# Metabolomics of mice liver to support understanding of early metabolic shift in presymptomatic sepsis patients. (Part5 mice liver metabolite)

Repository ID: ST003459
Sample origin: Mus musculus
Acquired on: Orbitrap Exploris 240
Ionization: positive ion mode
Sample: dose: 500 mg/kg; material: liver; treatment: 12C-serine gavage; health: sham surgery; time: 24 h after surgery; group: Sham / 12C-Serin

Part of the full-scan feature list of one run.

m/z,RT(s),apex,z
331.234,290,1.7e5,-
452.770,290,1.6e5,-
343.719,290,1.3e5,-
80.049,290,8.7e5,-
264.101,290,7.0e5,-
261.661,290,4.3e5,2
445.277,290,1.7e5,-
156.138,290,1.5e5,-
118.086,291,9.5e5,-
238.093,291,4.5e5,-
416.262,291,1.5e5,-
318.177,292,4.7e5,-
215.103,292,3.1e5,-
311.124,292,2.6e5,-
386.113,292,1.6e5,-
260.075,292,1.5e5,-
252.159,292,9.0e5,1
407.251,292,7.2e5,2
205.118,292,5.4e5,-
345.213,292,1.3e5,-
222.656,292,1.3e5,-
333.682,293,1.5e5,-
212.206,293,1.4e5,-
358.712,294,2.9e5,2
293.693,294,2.8e5,-
378.081,294,1.7e5,-
271.065,295,1.3e6,-
217.057,295,7.0e5,-
174.051,295,5.3e5,-
254.038,295,4.4e5,-
287.039,295,2.5e5,-
345.225,295,2.5e5,-
217.118,295,1.2e5,-
164.057,295,1.1e6,-
165.041,295,3.9e5,-
451.738,295,3.5e5,2
359.240,295,2.4e5,-
186.039,295,2.1e5,-
260.197,296,1.0e6,-
154.050,296,1.0e6,-
